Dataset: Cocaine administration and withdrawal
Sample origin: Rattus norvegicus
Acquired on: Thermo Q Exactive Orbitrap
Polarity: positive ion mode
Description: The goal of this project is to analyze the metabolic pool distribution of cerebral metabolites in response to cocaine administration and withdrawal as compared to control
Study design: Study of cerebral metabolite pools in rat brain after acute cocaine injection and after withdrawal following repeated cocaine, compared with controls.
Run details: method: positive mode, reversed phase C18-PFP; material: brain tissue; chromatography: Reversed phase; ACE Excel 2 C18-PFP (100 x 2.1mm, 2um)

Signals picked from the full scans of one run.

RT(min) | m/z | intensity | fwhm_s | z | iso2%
5.47 | 542.4 | 6.9e4 | 3 | - | -
5.47 | 419.4 | 4.1e4 | 5 | - | -
5.47 | 274.1 | 3.7e4 | 4 | - | -
5.47 | 585.5 | 2.5e4 | 5 | - | -
5.48 | 500.3 | 7.8e4 | 2 | - | -
5.48 | 377.3 | 4.7e4 | 3 | - | -
5.48 | 566.1 | 9.2e4 | 2 | 1 | -
5.48 | 273.2 | 5.5e4 | 5 | - | -
5.48 | 563.3 | 4.7e4 | 4 | - | -
5.48 | 536.3 | 4.6e4 | 3 | - | -
5.48 | 568.2 | 3.6e4 | 7 | - | -
5.48 | 812.4 | 3.1e4 | 9 | - | -
5.48 | 838.2 | 3.1e4 | 2 | - | -
5.48 | 533.3 | 3.1e4 | 6 | - | -
5.48 | 912.7 | 3.0e4 | 5 | - | -
5.48 | 561.6 | 2.9e4 | 5 | - | -
5.48 | 906.7 | 2.6e4 | 7 | - | -
5.48 | 888.8 | 2.5e4 | 5 | - | -
5.49 | 272.4 | 1.1e5 | 2 | - | -
5.49 | 605.6 | 1.1e5 | 2 | - | -
5.49 | 264.2 | 7.3e4 | 2 | - | -
5.49 | 607.4 | 7.3e4 | 2 | - | -
5.49 | 569.2 | 6.1e4 | 2 | - | -
5.49 | 281.2 | 5.8e4 | 3 | - | -
5.49 | 573.2 | 5.2e4 | 2 | - | -
5.49 | 570.3 | 5.1e4 | 2 | - | -
5.49 | 265.1 | 4.5e4 | 2 | - | -
5.49 | 284.1 | 4.0e4 | 2 | - | -
5.49 | 360.1 | 3.1e4 | 8 | - | -
5.49 | 619.4 | 2.6e4 | 9 | - | -
5.49 | 160.3 | 2.6e4 | 7 | - | -
5.49 | 352.4 | 2.6e4 | 9 | - | -
5.50 | 280.1 | 5.6e4 | 2 | - | -
5.50 | 282.2 | 5.2e4 | 2 | - | -
5.50 | 369.5 | 4.3e4 | 4 | - | -
5.50 | 511.4 | 3.5e4 | 5 | - | -
5.50 | 519.8 | 2.9e4 | 5 | - | -
5.50 | 823.4 | 2.6e4 | 7 | - | -
5.51 | 617.5 | 3.0e4 | 3 | - | -
5.52 | 472.3 | 4.1e4 | 9 | - | -
5.52 | 512.4 | 3.3e4 | 10 | - | -
5.52 | 311.3 | 3.1e4 | 4 | - | -
5.52 | 350.2 | 3.0e4 | 5 | - | -
5.52 | 328.2 | 3.0e4 | 5 | - | -
5.52 | 734.5 | 2.9e4 | 4 | - | -
5.52 | 294.2 | 2.9e4 | 3 | - | -
5.52 | 661.3 | 9.7e4 | 4 | 1 | -
5.52 | 604.4 | 3.7e4 | 21 | - | -
5.52 | 627.9 | 3.0e4 | 5 | - | -
5.52 | 584.2 | 2.6e4 | 16 | - | -
5.52 | 517.4 | 2.6e4 | 5 | - | -
5.52 | 195.3 | 2.5e4 | 5 | - | -
5.52 | 438.4 | 2.5e4 | 16 | - | -
5.53 | 790.4 | 2.9e4 | 3 | - | -
5.53 | 491.5 | 2.6e4 | 3 | - | -
5.53 | 613.2 | 2.5e4 | 5 | - | -
5.53 | 587.5 | 2.5e4 | 9 | - | -
5.54 | 351.3 | 8.8e4 | 2 | - | -
5.54 | 664.4 | 7.7e4 | 3 | 1 | -
5.54 | 345.5 | 6.4e4 | 2 | - | -
5.54 | 333.1 | 5.0e4 | 3 | - | -
5.54 | 329.2 | 3.4e4 | 4 | - | -
5.54 | 645.4 | 3.1e4 | 8 | - | -
5.55 | 496.4 | 1.1e5 | 2 | - | -
5.55 | 663.4 | 8.5e4 | 3 | - | -
5.55 | 420.2 | 7.9e4 | 2 | - | -
5.55 | 518.3 | 4.3e4 | 2 | - | -
5.55 | 468.3 | 3.7e4 | 5 | - | -
5.55 | 421.2 | 3.7e4 | 3 | - | -
5.55 | 686.4 | 3.5e4 | 6 | - | -
5.55 | 722.3 | 3.4e4 | 5 | 1 | -
5.55 | 556.4 | 3.3e4 | 7 | - | -
5.55 | 307.4 | 3.0e4 | 2 | - | -
5.55 | 498.3 | 2.9e4 | 5 | - | -
5.55 | 426.3 | 2.8e4 | 6 | - | -
5.55 | 476.3 | 2.7e4 | 5 | - | -
5.55 | 728.6 | 2.6e4 | 15 | - | -
5.55 | 696.3 | 2.5e4 | 6 | - | -
5.55 | 332.1 | 1.1e5 | 3 | - | -
5.55 | 680.2 | 1.0e5 | 4 | 1 | 29
5.55 | 198.9 | 9.1e4 | 16 | - | -
5.55 | 167.1 | 8.2e4 | 4 | - | -
5.55 | 315.1 | 7.0e4 | 3 | - | -
5.55 | 288.5 | 6.2e4 | 9 | - | -
5.55 | 292.3 | 5.6e4 | 3 | - | -
5.55 | 425.4 | 5.5e4 | 5 | - | -
5.55 | 380.3 | 5.3e4 | 2 | - | -
5.55 | 454.4 | 4.6e4 | 2 | - | -
5.55 | 336.3 | 4.2e4 | 4 | - | -
5.55 | 314.3 | 4.2e4 | 4 | - | -
5.55 | 614.4 | 4.2e4 | 5 | - | -
5.55 | 685.4 | 3.4e4 | 6 | - | -
5.55 | 334.2 | 3.2e4 | 3 | - | -
5.55 | 413.5 | 2.8e4 | 9 | - | -
5.55 | 355.4 | 2.7e4 | 4 | - | -
5.55 | 429.4 | 2.6e4 | 10 | - | -
5.55 | 721.7 | 2.5e4 | 3 | - | -
5.56 | 778.5 | 9.8e4 | 2 | - | -
5.56 | 330.2 | 8.3e4 | 3 | - | -
5.56 | 96.3 | 7.8e4 | 1 | - | -
5.56 | 379.3 | 7.7e4 | 2 | - | -
5.56 | 268.9 | 3.9e4 | 10 | - | -
5.56 | 385.3 | 3.7e4 | 5 | - | -
5.56 | 341.4 | 3.2e4 | 8 | - | -
5.56 | 552.3 | 3.2e4 | 4 | - | -
5.56 | 467.8 | 2.8e4 | 5 | - | -
5.56 | 442.3 | 2.6e4 | 15 | - | -
5.56 | 434.2 | 2.6e4 | 4 | - | -
5.57 | 777.8 | 6.9e4 | 2 | - | -
5.57 | 387.2 | 2.8e4 | 11 | - | -
5.57 | 544.4 | 1.1e5 | 2 | - | -
5.58 | 638.3 | 8.4e4 | 8 | - | -
5.58 | 679.4 | 8.4e4 | 2 | - | -
5.58 | 308.5 | 7.7e4 | 2 | - | -
5.58 | 300.4 | 7.6e4 | 2 | - | -
5.58 | 303.3 | 7.3e4 | 2 | - | -
5.58 | 316.2 | 6.7e4 | 2 | - | -
5.58 | 317.3 | 5.7e4 | 2 | - | -
5.58 | 641.3 | 5.7e4 | 2 | - | -
5.58 | 701.3 | 4.1e4 | 2 | - | -
5.58 | 411.2 | 4.0e4 | 2 | - | -
5.58 | 270.4 | 4.0e4 | 2 | - | -
5.58 | 694.4 | 3.8e4 | 6 | - | -
5.58 | 960.3 | 3.5e4 | 2 | - | -
5.58 | 658.5 | 3.2e4 | 5 | - | -
5.58 | 615.6 | 3.2e4 | 4 | - | -
5.58 | 583.6 | 2.9e4 | 2 | - | -
5.58 | 640.1 | 2.8e4 | 2 | - | -
5.58 | 759.3 | 2.6e4 | 13 | - | -
5.58 | 534.6 | 2.6e4 | 4 | - | -
5.59 | 371.6 | 1.1e5 | 2 | - | -
5.59 | 104.2 | 5.0e4 | 2 | - | -
5.59 | 356.3 | 4.6e4 | 5 | - | -
5.59 | 730.3 | 4.5e4 | 2 | - | -
5.59 | 693.4 | 3.1e4 | 4 | - | -
5.59 | 657.3 | 3.1e4 | 9 | - | -
5.59 | 494.4 | 2.7e4 | 3 | - | -
5.59 | 622.4 | 2.7e4 | 17 | - | -
5.60 | 427.4 | 8.1e4 | 2 | 1 | -
5.60 | 606.3 | 5.6e4 | 16 | - | -
5.60 | 333.2 | 4.3e4 | 2 | - | -
5.60 | 421.5 | 3.3e4 | 4 | - | -
5.60 | 474.1 | 3.1e4 | 3 | - | -
5.60 | 475.0 | 2.9e4 | 2 | - | -
5.60 | 479.6 | 2.8e4 | 5 | - | -
5.60 | 514.3 | 2.7e4 | 8 | - | -
5.61 | 301.3 | 8.1e4 | 2 | 1 | -
5.61 | 335.2 | 5.0e4 | 2 | - | -
5.61 | 279.3 | 3.8e4 | 3 | - | -
5.61 | 878.4 | 2.9e4 | 6 | - | -
5.61 | 513.6 | 2.7e4 | 3 | - | -
5.61 | 271.3 | 4.0e4 | 3 | - | -
5.61 | 511.6 | 2.8e4 | 5 | - | -
5.61 | 364.3 | 2.6e4 | 14 | - | -
5.61 | 295.2 | 2.6e4 | 6 | - | -
5.61 | 444.1 | 2.6e4 | 3 | - | -
5.62 | 473.0 | 2.6e4 | 3 | - | -
5.63 | 461.4 | 6.1e4 | 3 | - | -
5.63 | 449.5 | 4.1e4 | 8 | - | -
5.63 | 439.3 | 3.4e4 | 4 | - | -
5.63 | 462.4 | 3.3e4 | 5 | - | -
5.63 | 433.2 | 3.1e4 | 7 | 1 | -
5.63 | 684.2 | 2.9e4 | 4 | - | -
5.63 | 493.4 | 2.9e4 | 8 | - | -
5.63 | 242.9 | 2.5e4 | 9 | - | -
5.64 | 398.2 | 6.2e4 | 4 | - | -
5.64 | 752.4 | 3.5e4 | 3 | - | -
5.65 | 346.2 | 1.1e5 | 2 | - | -
5.65 | 639.4 | 4.6e4 | 9 | - | -
5.65 | 403.3 | 4.2e4 | 3 | - | -
5.65 | 546.7 | 3.7e4 | 5 | - | -
5.65 | 658.3 | 3.1e4 | 7 | - | -
5.65 | 592.5 | 2.7e4 | 9 | - | -
5.65 | 409.3 | 2.7e4 | 8 | - | -
5.65 | 575.2 | 2.6e4 | 3 | - | -
5.65 | 913.6 | 2.5e4 | 4 | - | -
5.66 | 351.3 | 1.0e5 | 2 | - | -
5.66 | 760.5 | 9.6e4 | 3 | 1 | -
5.66 | 607.6 | 6.0e4 | 6 | - | -
5.66 | 347.3 | 5.7e4 | 6 | - | -
5.66 | 352.3 | 5.6e4 | 3 | - | -
5.66 | 455.5 | 5.4e4 | 6 | - | -
5.66 | 643.6 | 5.4e4 | 3 | - | -
5.66 | 563.2 | 5.4e4 | 3 | - | -
5.66 | 363.2 | 4.9e4 | 4 | - | -
5.66 | 690.3 | 4.7e4 | 3 | 1 | -
5.66 | 465.2 | 4.5e4 | 3 | - | -
5.66 | 642.4 | 4.4e4 | 3 | - | -
5.66 | 754.5 | 4.2e4 | 3 | 1 | -
5.66 | 571.3 | 4.1e4 | 2 | - | -
5.66 | 552.5 | 4.0e4 | 4 | - | -
5.66 | 567.3 | 3.6e4 | 3 | - | -
5.66 | 573.4 | 3.5e4 | 7 | - | -
5.66 | 564.4 | 3.4e4 | 3 | - | -
5.66 | 772.7 | 3.2e4 | 4 | - | -
5.66 | 623.5 | 2.8e4 | 8 | - | -
5.66 | 299.3 | 2.7e4 | 10 | - | -
5.66 | 370.4 | 2.6e4 | 5 | - | -
5.66 | 459.4 | 2.6e4 | 6 | - | -
5.66 | 887.4 | 2.5e4 | 7 | - | -
5.66 | 742.5 | 2.5e4 | 4 | - | -
5.67 | 464.7 | 5.7e4 | 5 | - | -
5.67 | 553.1 | 5.4e4 | 3 | - | -
5.67 | 710.2 | 5.2e4 | 3 | 1 | -
5.67 | 345.1 | 5.1e4 | 3 | - | -
5.67 | 565.3 | 5.0e4 | 2 | 1 | -
5.67 | 341.0 | 4.9e4 | 4 | - | -
5.67 | 800.9 | 4.5e4 | 2 | - | -
5.67 | 713.3 | 4.1e4 | 4 | 1 | -
5.67 | 369.3 | 4.1e4 | 5 | - | -
5.67 | 732.5 | 4.0e4 | 5 | - | -
5.67 | 554.2 | 3.7e4 | 3 | - | -
5.67 | 547.4 | 3.7e4 | 3 | - | -
5.67 | 659.5 | 3.6e4 | 7 | - | -
5.67 | 687.3 | 2.8e4 | 2 | - | -
5.67 | 575.6 | 2.8e4 | 10 | - | -
5.67 | 685.5 | 2.6e4 | 3 | - | -
5.67 | 355.9 | 2.5e4 | 3 | - | -
5.67 | 753.4 | 2.5e4 | 10 | - | -
5.67 | 906.8 | 2.5e4 | 5 | - | -
5.67 | 343.1 | 7.8e4 | 3 | - | -
5.67 | 344.3 | 7.1e4 | 3 | - | -
5.67 | 717.7 | 6.7e4 | 5 | - | -
5.67 | 342.1 | 6.1e4 | 2 | - | -
5.67 | 336.4 | 5.0e4 | 2 | - | -
5.67 | 325.2 | 4.9e4 | 3 | - | -
5.67 | 464.2 | 4.5e4 | 3 | - | -
5.67 | 356.4 | 3.4e4 | 3 | - | -
5.67 | 471.7 | 3.3e4 | 5 | - | -
5.67 | 283.4 | 2.8e4 | 6 | - | -
5.67 | 620.8 | 2.8e4 | 3 | - | -
5.67 | 585.4 | 2.7e4 | 5 | - | -
5.67 | 712.3 | 2.7e4 | 12 | - | -
5.67 | 615.6 | 2.6e4 | 2 | - | -
5.67 | 460.4 | 2.5e4 | 5 | - | -
5.67 | 911.5 | 2.5e4 | 6 | - | -
5.67 | 883.7 | 2.5e4 | 5 | - | -
5.68 | 648.6 | 9.8e4 | 3 | - | -
5.68 | 708.2 | 7.7e4 | 3 | 1 | -
5.68 | 682.7 | 6.9e4 | 2 | - | -
5.68 | 613.5 | 6.1e4 | 14 | - | -
5.68 | 282.5 | 5.9e4 | 9 | - | -
5.68 | 750.5 | 3.9e4 | 4 | - | -
5.68 | 662.6 | 3.2e4 | 5 | - | -
5.68 | 512.1 | 3.1e4 | 5 | - | -
5.68 | 314.6 | 3.1e4 | 3 | - | -
5.68 | 661.5 | 3.0e4 | 6 | - | -
5.68 | 478.5 | 2.9e4 | 6 | - | -
5.68 | 645.7 | 2.9e4 | 4 | - | -
5.68 | 621.9 | 2.6e4 | 5 | - | -
5.68 | 903.8 | 2.6e4 | 5 | - | -
5.68 | 790.1 | 2.5e4 | 3 | - | -
5.69 | 305.3 | 8.5e4 | 2 | - | -
5.69 | 612.0 | 3.9e4 | 3 | - | -
5.69 | 306.2 | 3.4e4 | 12 | - | -
5.69 | 500.9 | 2.5e4 | 3 | - | -
5.69 | 689.6 | 3.2e4 | 5 | - | -
5.69 | 741.5 | 2.7e4 | 9 | - | -
5.69 | 535.7 | 2.5e4 | 3 | - | -
5.70 | 288.2 | 4.1e4 | 3 | - | -
5.70 | 96.3 | 3.5e4 | 4 | - | -
5.70 | 879.5 | 2.6e4 | 6 | - | -
5.71 | 733.6 | 4.8e4 | 5 | - | -
5.71 | 633.9 | 3.1e4 | 4 | - | -
5.71 | 889.8 | 3.1e4 | 6 | - | -
5.71 | 476.3 | 2.7e4 | 6 | - | -
5.71 | 583.8 | 2.7e4 | 4 | - | -
5.71 | 531.3 | 2.6e4 | 6 | - | -
5.71 | 878.7 | 7.1e4 | 4 | 1 | -
5.71 | 298.2 | 5.7e4 | 3 | - | -
5.71 | 389.1 | 5.6e4 | 4 | - | -
5.71 | 614.3 | 4.8e4 | 3 | - | -
5.71 | 339.3 | 4.7e4 | 2 | - | -
5.71 | 616.1 | 4.6e4 | 3 | - | -
5.71 | 490.9 | 4.4e4 | 3 | - | -
5.71 | 656.3 | 4.3e4 | 10 | - | -
5.71 | 627.2 | 3.3e4 | 4 | - | -
5.71 | 477.8 | 2.9e4 | 3 | - | -
5.71 | 628.3 | 2.8e4 | 8 | - | -
5.71 | 913.7 | 2.7e4 | 4 | - | -
5.71 | 712.0 | 2.6e4 | 3 | - | -
5.71 | 429.7 | 2.6e4 | 3 | - | -
5.71 | 788.7 | 2.5e4 | 7 | - | -
5.72 | 337.3 | 8.5e4 | 3 | 1 | -
5.72 | 615.2 | 5.9e4 | 3 | - | -
5.72 | 303.3 | 5.6e4 | 2 | - | -
5.72 | 331.3 | 5.4e4 | 2 | - | -
5.72 | 281.2 | 5.0e4 | 4 | - | -
5.72 | 366.3 | 4.9e4 | 3 | - | -
5.72 | 617.7 | 4.4e4 | 2 | - | -
5.72 | 907.8 | 4.2e4 | 6 | 1 | -
5.72 | 902.0 | 4.1e4 | 4 | - | -
5.72 | 476.8 | 3.7e4 | 3 | - | -
5.72 | 800.4 | 3.6e4 | 3 | - | -
5.72 | 724.7 | 3.4e4 | 4 | - | -
5.72 | 624.2 | 3.4e4 | 3 | - | -
5.72 | 904.5 | 3.2e4 | 23 | - | -
5.72 | 709.6 | 3.1e4 | 2 | - | -
5.72 | 778.5 | 3.1e4 | 4 | 1 | -
5.72 | 804.6 | 3.1e4 | 6 | - | -
5.72 | 726.5 | 3.0e4 | 2 | - | -
5.72 | 583.4 | 2.9e4 | 3 | - | -
5.72 | 764.8 | 2.9e4 | 7 | - | -
5.72 | 677.5 | 2.8e4 | 5 | - | -
5.72 | 708.6 | 2.8e4 | 3 | - | -
5.72 | 888.8 | 2.8e4 | 10 | - | -
5.72 | 501.9 | 2.8e4 | 4 | - | -
5.72 | 654.4 | 2.8e4 | 8 | - | -
5.72 | 485.3 | 2.7e4 | 4 | - | -
5.73 | 315.1 | 5.3e4 | 3 | - | -
5.73 | 655.4 | 3.7e4 | 4 | - | -
5.73 | 617.0 | 3.7e4 | 4 | - | -
5.73 | 623.0 | 3.7e4 | 4 | - | -
5.73 | 612.4 | 3.5e4 | 10 | - | -
5.73 | 444.3 | 3.2e4 | 3 | - | -
5.73 | 313.0 | 3.2e4 | 5 | - | -
5.73 | 314.2 | 3.1e4 | 4 | - | -
5.73 | 626.2 | 3.1e4 | 19 | - | -
5.73 | 589.4 | 2.9e4 | 7 | - | -
5.73 | 625.3 | 2.9e4 | 7 | - | -
5.73 | 234.1 | 2.8e4 | 17 | - | -
5.73 | 882.0 | 2.8e4 | 4 | 1 | -
5.73 | 665.0 | 2.8e4 | 4 | - | -
5.73 | 963.7 | 2.8e4 | 6 | - | -
5.73 | 891.6 | 2.5e4 | 4 | - | -
5.74 | 548.0 | 6.4e4 | 2 | 1 | -
5.74 | 642.2 | 4.5e4 | 2 | - | -
5.74 | 367.3 | 4.1e4 | 5 | - | -
5.74 | 540.3 | 3.8e4 | 2 | - | -
5.74 | 906.6 | 2.6e4 | 5 | - | -
5.74 | 576.4 | 2.5e4 | 10 | - | -
5.74 | 197.0 | 2.5e4 | 17 | - | -
5.75 | 538.2 | 7.6e4 | 5 | - | -
5.75 | 256.3 | 3.6e4 | 2 | - | -
5.76 | 361.3 | 1.1e5 | 3 | - | -
5.76 | 381.4 | 7.9e4 | 3 | - | -
5.76 | 370.4 | 4.2e4 | 4 | - | -
5.77 | 440.2 | 3.5e4 | 3 | - | -
5.77 | 383.4 | 3.0e4 | 6 | - | -
5.77 | 308.2 | 5.4e4 | 4 | - | -
5.77 | 539.3 | 3.5e4 | 7 | - | -
5.78 | 96.8 | 1.1e5 | 3 | - | -
5.78 | 164.9 | 5.8e4 | 7 | - | -
5.78 | 187.1 | 3.8e4 | 24 | - | -
5.78 | 309.3 | 2.6e4 | 5 | - | -
5.79 | 180.2 | 1.0e5 | 9 | - | -
5.79 | 186.1 | 8.7e4 | 24 | - | -
5.79 | 324.2 | 5.8e4 | 2 | - | -
5.79 | 329.4 | 5.1e4 | 3 | - | -
5.79 | 567.4 | 3.8e4 | 3 | - | -
5.79 | 307.3 | 3.3e4 | 3 | - | -
5.79 | 362.2 | 3.2e4 | 7 | - | -
5.79 | 342.0 | 3.0e4 | 4 | - | -
5.79 | 483.3 | 2.8e4 | 16 | - | -
5.79 | 516.3 | 2.6e4 | 3 | - | -
5.79 | 530.4 | 2.5e4 | 9 | - | -
5.79 | 463.3 | 2.5e4 | 12 | - | -
5.79 | 786.4 | 2.5e4 | 14 | - | -
5.79 | 254.4 | 2.5e4 | 4 | - | -
5.80 | 315.1 | 9.3e4 | 3 | - | -
5.80 | 256.8 | 7.9e4 | 11 | 1 | -
5.80 | 114.2 | 6.9e4 | 18 | - | -
5.80 | 288.5 | 5.0e4 | 9 | - | -
5.80 | 566.2 | 4.8e4 | 8 | - | -
5.80 | 314.4 | 4.1e4 | 2 | - | -
5.80 | 242.7 | 3.8e4 | 4 | - | -
5.80 | 484.2 | 3.8e4 | 2 | - | -
5.80 | 268.7 | 3.8e4 | 10 | - | -
5.80 | 103.2 | 3.7e4 | 17 | - | -
5.80 | 164.3 | 3.4e4 | 6 | - | -
5.80 | 305.3 | 3.4e4 | 3 | - | -
5.80 | 191.2 | 3.4e4 | 20 | - | -
5.80 | 274.8 | 3.3e4 | 2 | - | -
5.80 | 449.6 | 2.8e4 | 5 | - | -
5.80 | 528.5 | 2.8e4 | 7 | - | -
5.80 | 196.0 | 2.5e4 | 15 | - | -
5.80 | 88.2 | 2.5e4 | 12 | - | -
5.80 | 798.5 | 4.3e4 | 4 | 1 | -
5.80 | 820.1 | 2.8e4 | 5 | - | -
5.81 | 797.9 | 8.4e4 | 3 | - | -
5.81 | 332.1 | 6.5e4 | 2 | 1 | -
5.81 | 829.3 | 3.1e4 | 4 | - | -
5.81 | 462.3 | 2.5e4 | 4 | - | -
5.83 | 262.4 | 2.5e4 | 4 | - | -
5.83 | 274.4 | 3.9e4 | 5 | - | -
5.83 | 521.6 | 3.7e4 | 13 | - | -
5.83 | 808.4 | 3.4e4 | 2 | - | -
5.83 | 313.3 | 2.8e4 | 11 | - | -
5.83 | 684.4 | 2.8e4 | 6 | - | -
5.84 | 634.3 | 6.6e4 | 3 | 1 | -
5.84 | 675.4 | 3.1e4 | 11 | - | -
5.85 | 598.4 | 9.5e4 | 2 | - | -
5.85 | 633.3 | 9.3e4 | 3 | - | -
5.85 | 374.1 | 5.9e4 | 3 | - | -
5.85 | 744.3 | 5.8e4 | 5 | 1 | -
5.85 | 556.7 | 5.7e4 | 2 | - | -
5.85 | 637.5 | 5.2e4 | 5 | - | -
5.85 | 671.5 | 4.8e4 | 4 | - | -
5.85 | 582.2 | 4.2e4 | 4 | - | -
5.85 | 639.5 | 4.1e4 | 6 | - | -
